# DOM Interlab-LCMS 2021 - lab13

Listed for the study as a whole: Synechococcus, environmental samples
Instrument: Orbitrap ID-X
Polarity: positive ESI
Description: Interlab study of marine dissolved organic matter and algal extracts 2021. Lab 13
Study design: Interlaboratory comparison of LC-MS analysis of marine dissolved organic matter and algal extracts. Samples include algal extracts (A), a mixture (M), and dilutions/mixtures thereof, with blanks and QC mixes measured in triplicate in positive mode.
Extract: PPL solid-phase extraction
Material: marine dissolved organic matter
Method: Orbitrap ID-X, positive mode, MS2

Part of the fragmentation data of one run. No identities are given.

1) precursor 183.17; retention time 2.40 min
114.08 / 999, 132.10 / 577, 160.13 / 226, 73.01 / 208, 142.10 / 148, 123.20 / 125, 57.00 / 124, 91.04 / 112, 183.20 / 110, 119.09 / 99, 183.30 / 87, 95.18 / 77, 155.14 / 76, 127.18 / 73, 183.28 / 61, 81.15 / 60, 67.12 / 46, 85.11 / 45, 151.22 / 44, 95.14 / 42, 173.54 / 35, 93.16 / 35, 105.17 / 33, 183.29 / 32, 183.25 / 31, 57.09 / 31, 87.11 / 30, 142.12 / 30, 123.17 / 30, 137.23 / 29, 137.09 / 23, 55.07 / 20, 109.07 / 20, 59.99 / 18, 183.17 / 16

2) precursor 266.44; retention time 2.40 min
266.44 / 999, 266.40 / 209, 198.31 / 108, 266.47 / 49, 266.37 / 44, 266.39 / 42, 111.15 / 42, 249.37 / 36, 124.20 / 36, 248.41 / 35, 234.34 / 31, 207.32 / 30, 248.34 / 26, 206.32 / 25, 248.37 / 24, 173.55 / 21, 127.16 / 17, 181.23 / 8, 234.27 / 8, 137.16 / 8, 188.22 / 8

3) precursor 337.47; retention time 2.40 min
337.47 / 999, 337.51 / 787, 319.45 / 248, 337.55 / 210, 320.43 / 183, 275.41 / 97, 111.15 / 94, 173.54 / 94, 109.17 / 85, 233.16 / 84, 291.42 / 83, 99.14 / 76, 321.43 / 74, 274.38 / 71, 120.20 / 65, 305.42 / 63, 87.13 / 62, 121.15 / 60, 172.00 / 55, 146.85 / 51, 215.13 / 50, 146.86 / 49, 236.29 / 46, 146.84 / 46, 325.67 / 45, 209.96 / 42, 79.87 / 40, 131.99 / 40, 127.16 / 39, 229.28 / 39

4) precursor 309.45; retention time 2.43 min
309.45 / 999, 309.49 / 359, 309.42 / 319, 59.11 / 319, 126.15 / 265, 184.28 / 257, 291.42 / 234, 291.39 / 164, 223.26 / 124, 142.23 / 103, 173.54 / 88, 117.21 / 79, 123.20 / 76, 124.20 / 74, 210.29 / 73, 292.41 / 70, 273.39 / 57, 246.36 / 56, 309.38 / 39, 85.11 / 36, 197.25 / 36, 180.21 / 32, 286.18 / 32

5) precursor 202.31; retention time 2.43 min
202.26 / 999, 111.17 / 452, 95.15 / 310, 125.18 / 262, 142.23 / 258, 97.16 / 256, 98.16 / 247, 84.13 / 233, 128.20 / 222, 202.31 / 195, 96.18 / 190, 124.20 / 183, 126.18 / 155, 54.09 / 155, 166.25 / 147, 202.29 / 145, 69.10 / 58, 202.25 / 38, 182.92 / 24, 133.11 / 24

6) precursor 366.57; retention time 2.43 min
366.55 / 999, 366.58 / 485, 366.52 / 362, 349.49 / 260, 174.28 / 229, 366.48 / 168, 349.45 / 165, 334.52 / 141, 348.45 / 116, 99.14 / 104, 173.55 / 101, 126.22 / 98, 128.23 / 98, 98.16 / 96, 146.86 / 88, 115.19 / 87, 326.45 / 85, 85.11 / 73, 298.00 / 61, 146.85 / 53, 86.12 / 52, 161.86 / 51, 146.84 / 50, 111.11 / 43

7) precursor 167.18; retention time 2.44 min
85.04 / 999, 103.07 / 231, 167.24 / 174, 107.19 / 120, 121.10 / 112, 57.02 / 95, 93.16 / 82, 167.27 / 81, 79.13 / 68, 149.17 / 63, 139.21 / 61, 167.25 / 61, 149.24 / 59, 144.14 / 52, 109.17 / 50, 126.11 / 49, 57.09 / 46, 55.07 / 44, 121.22 / 39, 167.26 / 37, 91.14 / 37, 81.15 / 32, 107.16 / 31, 125.18 / 27, 167.22 / 23, 167.20 / 14, 85.11 / 14, 139.13 / 12, 121.15 / 12, 157.21 / 12, 87.06 / 11, 70.91 / 11

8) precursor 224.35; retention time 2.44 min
114.08 / 999, 142.10 / 570, 224.35 / 530, 224.39 / 328, 93.16 / 310, 160.13 / 237, 165.22 / 190, 132.11 / 171, 121.18 / 109, 79.13 / 90, 98.07 / 81, 57.00 / 78, 224.31 / 76, 58.12 / 72, 73.01 / 56, 91.14 / 53, 60.14 / 41, 156.13 / 37, 164.23 / 34, 91.04 / 34, 206.29 / 33, 201.17 / 29, 206.32 / 28, 95.14 / 27, 115.06 / 25, 173.55 / 24, 224.42 / 24, 138.10 / 24, 178.13 / 24, 157.14 / 20, 133.09 / 18, 119.06 / 16, 183.17 / 13, 183.14 / 13, 155.14 / 13, 183.20 / 11

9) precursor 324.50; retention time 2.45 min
324.50 / 999, 324.54 / 184, 324.46 / 173, 192.33 / 165, 307.43 / 134, 173.54 / 81, 115.19 / 77, 182.26 / 58, 165.22 / 56, 279.41 / 55, 324.43 / 44, 308.42 / 42, 136.21 / 36, 289.41 / 32, 306.47 / 29, 237.32 / 28, 247.30 / 19, 173.18 / 18, 77.10 / 18, 274.02 / 17, 292.03 / 17, 252.85 / 16

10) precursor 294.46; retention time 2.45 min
294.46 / 999, 294.50 / 228, 294.42 / 141, 277.39 / 79, 212.15 / 64, 294.39 / 42, 294.35 / 39, 253.37 / 38, 276.43 / 35, 276.40 / 31, 249.37 / 29, 201.26 / 26, 101.16 / 26, 189.28 / 26, 276.36 / 26, 233.36 / 26, 132.10 / 25, 278.38 / 25, 234.34 / 24, 139.18 / 22, 231.16 / 17, 249.32 / 15, 127.17 / 13

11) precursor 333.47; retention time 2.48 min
333.47 / 999, 315.45 / 405, 301.42 / 250, 333.51 / 233, 173.54 / 127, 255.37 / 114, 227.34 / 97, 273.39 / 86, 269.16 / 83, 287.42 / 75, 302.42 / 68, 333.40 / 67, 257.38 / 57, 333.44 / 57, 165.22 / 53, 316.45 / 53, 315.37 / 49, 283.39 / 46, 333.55 / 45, 189.11 / 33, 281.34 / 28, 236.00 / 24, 285.76 / 23, 91.88 / 22, 81.90 / 22, 174.98 / 21, 200.13 / 20

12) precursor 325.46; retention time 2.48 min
325.46 / 999, 325.50 / 798, 307.43 / 342, 173.54 / 219, 308.42 / 194, 165.22 / 151, 325.54 / 144, 182.26 / 142, 93.13 / 135, 237.35 / 126, 136.21 / 109, 279.41 / 103, 325.61 / 98, 248.34 / 87, 265.38 / 87, 173.27 / 86, 307.40 / 85, 69.10 / 71, 75.10 / 67, 85.11 / 62, 240.75 / 54, 158.82 / 51, 101.12 / 51

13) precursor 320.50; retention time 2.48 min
320.50 / 999, 320.47 / 396, 303.43 / 95, 169.22 / 84, 320.54 / 83, 320.40 / 83, 320.43 / 56, 206.25 / 49, 302.44 / 48, 289.43 / 37, 275.41 / 37, 261.38 / 35, 302.42 / 33, 320.45 / 32, 162.29 / 32, 109.17 / 31, 139.18 / 29, 146.85 / 28, 59.11 / 27, 258.40 / 27, 239.33 / 26, 146.84 / 24, 85.11 / 23, 168.04 / 22, 84.91 / 20, 65.89 / 18

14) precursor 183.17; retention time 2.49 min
183.30 / 999, 114.08 / 883, 127.18 / 649, 132.10 / 482, 87.11 / 444, 183.20 / 208, 73.01 / 203, 81.15 / 189, 160.13 / 178, 93.16 / 177, 123.20 / 125, 101.14 / 122, 57.00 / 118, 142.10 / 104, 95.18 / 104, 67.12 / 100, 119.09 / 89, 91.04 / 88, 155.14 / 53, 113.15 / 50, 69.14 / 42, 95.14 / 41, 151.23 / 41, 79.13 / 38, 91.14 / 37, 107.19 / 36, 85.09 / 34, 109.17 / 34, 149.28 / 33, 142.12 / 28, 137.09 / 27, 85.11 / 23, 119.06 / 17, 59.99 / 17, 55.07 / 17, 99.12 / 16

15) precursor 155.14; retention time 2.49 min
114.08 / 999, 73.01 / 771, 91.04 / 653, 114.20 / 245, 155.21 / 188, 132.10 / 177, 95.14 / 102, 155.31 / 87, 155.22 / 72, 81.15 / 70, 67.12 / 69, 73.15 / 63, 109.07 / 63, 55.07 / 54, 109.21 / 51, 127.20 / 49, 123.13 / 47, 109.17 / 45, 79.13 / 36, 155.26 / 30, 155.19 / 29, 137.20 / 28, 55.11 / 27, 137.18 / 25, 95.18 / 25, 155.20 / 23, 95.11 / 20, 123.17 / 16, 81.11 / 15, 86.96 / 14, 54.95 / 14, 126.14 / 14, 107.90 / 13, 66.07 / 12

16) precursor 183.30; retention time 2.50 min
183.30 / 999, 114.08 / 638, 127.18 / 621, 87.11 / 366, 132.11 / 359, 93.16 / 145, 183.20 / 141, 81.15 / 140, 73.01 / 131, 160.13 / 111, 101.14 / 98, 123.20 / 96, 57.00 / 83, 95.18 / 78, 91.04 / 75, 67.12 / 68, 142.10 / 67, 119.09 / 56, 79.13 / 50, 155.14 / 43, 69.14 / 41, 91.14 / 39, 107.19 / 36, 85.10 / 30, 95.14 / 30, 173.54 / 29, 113.15 / 28, 109.17 / 27, 165.25 / 25, 137.09 / 15, 59.99 / 15, 123.17 / 15, 109.07 / 13, 85.11 / 12, 142.12 / 12, 99.12 / 12

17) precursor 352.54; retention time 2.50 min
160.26 / 999, 352.53 / 567, 352.56 / 242, 320.49 / 212, 352.54 / 175, 174.29 / 172, 88.16 / 151, 335.46 / 146, 173.54 / 144, 352.50 / 130, 142.23 / 121, 118.20 / 104, 74.13 / 104, 352.45 / 80, 85.11 / 79, 335.49 / 69, 307.43 / 64, 98.02 / 35, 69.10 / 34, 201.25 / 28

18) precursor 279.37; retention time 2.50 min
279.37 / 999, 279.41 / 527, 219.27 / 402, 149.17 / 193, 261.38 / 141, 201.25 / 100, 279.45 / 83, 216.13 / 81, 119.13 / 50, 172.09 / 45, 87.13 / 29, 57.13 / 26, 233.36 / 23, 261.35 / 21, 262.37 / 21, 105.17 / 20, 220.28 / 20, 99.14 / 20, 107.19 / 19, 247.35 / 18, 173.54 / 18, 205.30 / 17, 279.51 / 17, 146.85 / 16, 69.10 / 16, 139.18 / 14, 234.15 / 14, 146.84 / 13, 239.16 / 11, 146.86 / 11

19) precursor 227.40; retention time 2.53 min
227.40 / 999, 96.18 / 285, 114.20 / 241, 209.37 / 213, 69.14 / 79, 113.22 / 63, 79.13 / 41, 97.16 / 15, 115.19 / 12

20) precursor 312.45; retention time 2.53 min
312.49 / 999, 312.45 / 597, 312.53 / 448, 249.15 / 301, 173.54 / 137, 238.38 / 132, 88.13 / 98, 175.07 / 94, 203.31 / 92, 231.12 / 84, 221.12 / 83, 295.42 / 82, 294.42 / 82, 91.14 / 79, 161.26 / 75, 193.10 / 74, 252.37 / 71, 266.40 / 68, 294.46 / 68, 175.29 / 66, 220.32 / 62, 267.18 / 61, 135.18 / 61, 74.10 / 55, 85.04 / 52, 203.10 / 48, 139.18 / 43, 239.15 / 42, 149.17 / 38

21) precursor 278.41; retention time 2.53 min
278.41 / 999, 278.45 / 568, 219.27 / 195, 278.49 / 82, 278.38 / 63, 201.25 / 56, 190.27 / 53, 126.18 / 43, 260.38 / 39, 149.17 / 38, 261.38 / 36, 218.33 / 35, 84.13 / 33, 128.20 / 32, 232.33 / 31, 173.12 / 31, 214.15 / 30, 234.38 / 27, 246.36 / 27, 166.25 / 26, 228.35 / 25, 214.13 / 25, 85.11 / 24, 214.19 / 18, 146.85 / 17, 155.09 / 17, 170.10 / 15, 146.84 / 14, 238.14 / 12, 124.16 / 12

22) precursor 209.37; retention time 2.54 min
96.18 / 999, 209.37 / 848, 167.25 / 840, 85.04 / 832, 209.34 / 699, 191.31 / 624, 209.30 / 604, 113.22 / 323, 69.14 / 266, 192.29 / 236, 164.27 / 199, 103.07 / 167, 209.36 / 161, 195.27 / 160, 209.32 / 140, 173.54 / 130, 149.24 / 108, 144.14 / 105, 121.10 / 104, 176.27 / 102, 86.05 / 102, 124.10 / 73, 146.17 / 69, 126.11 / 60, 154.20 / 57, 127.10 / 57, 164.20 / 50, 186.16 / 49

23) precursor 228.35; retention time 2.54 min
228.40 / 999, 210.38 / 205, 96.18 / 151, 97.18 / 148, 168.27 / 141, 114.20 / 139, 115.21 / 120, 228.35 / 105, 122.22 / 76, 69.14 / 45, 113.22 / 31, 80.13 / 30, 70.14 / 28, 114.22 / 28, 88.13 / 28, 228.38 / 25, 164.10 / 17, 120.09 / 10, 126.14 / 8, 115.09 / 7, 119.09 / 6, 188.10 / 6, 187.14 / 5, 114.08 / 5

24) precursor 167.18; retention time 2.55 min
85.04 / 999, 103.07 / 231, 107.19 / 103, 57.02 / 100, 121.10 / 97, 167.27 / 88, 167.33 / 74, 149.24 / 71, 139.21 / 66, 79.13 / 59, 167.25 / 57, 93.16 / 56, 167.24 / 56, 109.17 / 49, 126.11 / 47, 144.14 / 45, 57.09 / 44, 149.17 / 42, 95.14 / 41, 121.22 / 37, 55.07 / 36, 167.26 / 36, 167.28 / 30, 105.17 / 27, 139.13 / 26, 69.10 / 14, 167.22 / 13, 71.06 / 11

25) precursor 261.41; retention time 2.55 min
261.41 / 999, 261.38 / 807, 95.18 / 470, 243.35 / 278, 162.24 / 230, 72.15 / 203, 61.07 / 196, 102.16 / 135, 86.18 / 90, 173.54 / 88, 119.20 / 63, 81.15 / 61, 71.12 / 55, 91.14 / 54, 67.12 / 50, 107.19 / 47, 217.35 / 45, 75.10 / 42, 87.11 / 41, 261.31 / 31, 81.11 / 29, 69.10 / 27, 129.16 / 25, 197.13 / 25, 105.14 / 24

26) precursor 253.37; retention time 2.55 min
253.37 / 999, 120.20 / 367, 253.41 / 334, 166.25 / 326, 60.10 / 194, 207.32 / 127, 253.45 / 117, 235.34 / 111, 81.15 / 91, 95.18 / 83, 193.29 / 80, 221.31 / 80, 180.28 / 80, 147.26 / 80, 212.15 / 78, 126.14 / 77, 119.20 / 76, 137.23 / 74, 194.12 / 57, 146.84 / 42, 146.85 / 41, 185.11 / 39, 131.93 / 37

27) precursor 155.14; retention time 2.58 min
114.08 / 999, 73.01 / 815, 91.04 / 683, 155.21 / 331, 132.10 / 219, 155.31 / 121, 95.14 / 108, 67.12 / 107, 109.07 / 103, 81.15 / 85, 127.20 / 76, 123.13 / 69, 137.20 / 52, 55.11 / 44, 99.14 / 37, 129.94 / 21, 61.88 / 20, 92.05 / 16

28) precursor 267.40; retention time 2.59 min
267.40 / 999, 249.37 / 360, 231.34 / 307, 267.44 / 228, 136.21 / 228, 267.43 / 219, 179.26 / 151, 205.34 / 139, 250.35 / 97, 203.22 / 89, 81.15 / 86, 203.32 / 86, 95.18 / 81, 267.36 / 80, 267.47 / 78, 109.21 / 73, 249.33 / 60, 185.20 / 45, 146.85 / 40, 146.84 / 35

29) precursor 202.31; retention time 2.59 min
128.20 / 999, 111.15 / 401, 83.13 / 388, 202.31 / 326, 110.17 / 309, 86.15 / 272, 142.23 / 266, 170.25 / 251, 170.29 / 184, 173.54 / 183, 202.29 / 179, 82.15 / 177, 84.13 / 177, 167.27 / 156, 58.12 / 149, 125.18 / 145, 69.10 / 84, 184.18 / 65, 132.11 / 55

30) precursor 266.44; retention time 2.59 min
266.44 / 999, 266.40 / 406, 266.47 / 129, 266.37 / 96, 249.37 / 72, 111.15 / 66, 248.37 / 66, 167.25 / 53, 124.20 / 51, 203.22 / 37, 231.34 / 36, 248.34 / 36, 173.55 / 35, 136.21 / 34, 206.32 / 33, 192.33 / 32, 185.19 / 31, 179.26 / 30, 127.16 / 24, 115.98 / 13, 100.14 / 13

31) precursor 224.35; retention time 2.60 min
114.08 / 999, 224.35 / 706, 132.11 / 583, 160.13 / 561, 93.16 / 440, 142.10 / 386, 224.39 / 288, 165.22 / 255, 121.18 / 155, 79.13 / 135, 224.31 / 112, 73.01 / 107, 58.12 / 91, 156.13 / 72, 57.00 / 71, 91.14 / 69, 178.13 / 59, 183.17 / 58, 155.14 / 54, 173.54 / 53, 60.14 / 52, 91.04 / 47, 201.17 / 41, 119.17 / 35, 133.09 / 33, 95.14 / 33, 164.23 / 33, 206.32 / 29, 115.06 / 28, 206.29 / 24, 178.16 / 21, 119.06 / 20, 157.14 / 18, 137.09 / 13, 224.28 / 13, 110.08 / 12

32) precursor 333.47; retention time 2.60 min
333.47 / 999, 301.42 / 537, 315.45 / 274, 333.51 / 171, 173.54 / 117, 255.37 / 92, 293.44 / 87, 302.42 / 75, 273.39 / 72, 287.42 / 71, 227.34 / 60, 283.39 / 58, 251.13 / 56, 333.44 / 55, 269.16 / 49, 165.22 / 44, 257.38 / 43, 242.34 / 42, 125.01 / 18, 71.98 / 18, 279.06 / 17, 268.81 / 17

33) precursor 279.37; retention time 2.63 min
279.37 / 999, 279.41 / 545, 219.27 / 470, 149.17 / 142, 261.38 / 96, 279.45 / 65, 234.15 / 57, 279.45 / 56, 247.35 / 52, 173.54 / 38, 172.09 / 34, 57.13 / 25, 201.25 / 24, 262.37 / 23, 216.13 / 23, 203.32 / 21, 235.38 / 19, 279.49 / 18, 207.32 / 18, 216.15 / 17, 191.27 / 17, 219.33 / 16, 243.35 / 15, 69.10 / 15, 139.18 / 11, 257.19 / 10, 173.22 / 9, 97.12 / 9

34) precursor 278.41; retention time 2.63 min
278.41 / 999, 278.45 / 677, 219.27 / 211, 278.49 / 98, 201.25 / 62, 278.38 / 54, 261.38 / 40, 190.27 / 38, 173.12 / 38, 184.28 / 37, 260.39 / 37, 260.42 / 35, 173.54 / 34, 125.18 / 33, 149.17 / 32, 246.38 / 28, 232.36 / 28, 214.30 / 27, 214.13 / 26, 218.33 / 25, 166.25 / 24, 214.15 / 23, 237.17 / 22, 196.12 / 17, 231.23 / 17, 214.19 / 14, 88.08 / 13

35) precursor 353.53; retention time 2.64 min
353.53 / 999, 325.51 / 344, 307.48 / 133, 212.31 / 125, 184.29 / 116, 167.25 / 66, 353.48 / 59, 326.51 / 54, 335.50 / 46, 308.47 / 41, 296.45 / 35, 290.44 / 34, 195.27 / 33, 335.46 / 25, 336.44 / 23, 194.28 / 23, 267.18 / 15, 249.15 / 13

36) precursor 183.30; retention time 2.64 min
183.30 / 999, 127.18 / 631, 114.08 / 603, 87.11 / 403, 93.16 / 155, 81.15 / 149, 101.14 / 122, 132.11 / 119, 142.10 / 115, 57.00 / 98, 123.20 / 88, 67.12 / 76, 73.01 / 74, 95.18 / 73, 91.04 / 62, 79.13 / 49, 107.19 / 43, 113.15 / 42, 119.09 / 40, 160.13 / 40, 98.07 / 34, 95.14 / 32, 91.14 / 30, 69.14 / 30, 55.11 / 29, 183.33 / 25, 149.28 / 25, 85.09 / 23, 99.12 / 21, 142.12 / 18, 59.99 / 11, 59.05 / 10, 119.06 / 10, 151.19 / 9, 75.03 / 8, 109.07 / 8

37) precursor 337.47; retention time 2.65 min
337.47 / 999, 337.51 / 675, 319.45 / 318, 337.55 / 195, 320.43 / 156, 291.42 / 84, 319.48 / 79, 173.55 / 77, 337.44 / 76, 146.86 / 75, 302.40 / 68, 292.41 / 66, 277.39 / 65, 124.20 / 65, 293.44 / 64, 173.54 / 63, 190.27 / 62, 192.77 / 53, 233.16 / 50, 94.93 / 49, 146.84 / 49, 162.17 / 47, 146.85 / 44, 152.91 / 44, 194.18 / 44, 156.09 / 44, 181.19 / 39, 80.05 / 38

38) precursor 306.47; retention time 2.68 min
306.47 / 999, 306.51 / 290, 306.44 / 232, 289.40 / 68, 173.54 / 62, 137.20 / 61, 275.37 / 47, 288.44 / 34, 245.37 / 31, 261.38 / 24, 247.35 / 23, 306.40 / 23, 123.20 / 21, 265.38 / 21, 163.24 / 19, 244.34 / 18, 120.03 / 17, 115.88 / 14, 92.91 / 12, 233.02 / 12

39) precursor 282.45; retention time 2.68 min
282.45 / 999, 282.49 / 172, 282.41 / 109, 282.38 / 64, 208.34 / 64, 265.38 / 58, 197.24 / 58, 264.38 / 54, 222.37 / 46, 58.12 / 41, 264.42 / 38, 282.50 / 37, 173.55 / 32, 264.35 / 32, 84.16 / 32, 173.54 / 28, 177.27 / 27, 242.25 / 24, 157.15 / 18, 236.09 / 17, 141.82 / 16, 60.97 / 16, 169.22 / 15

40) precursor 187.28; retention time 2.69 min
81.15 / 999, 109.17 / 887, 137.20 / 617, 141.23 / 499, 85.15 / 449, 95.18 / 328, 86.18 / 285, 123.20 / 259, 111.15 / 237, 127.20 / 235, 169.25 / 218, 99.18 / 201, 57.09 / 198, 123.24 / 187, 55.11 / 183, 67.12 / 177, 88.11 / 167, 169.19 / 157, 146.17 / 153, 127.16 / 132, 69.10 / 111, 55.07 / 84, 146.86 / 76, 55.99 / 59, 85.11 / 56
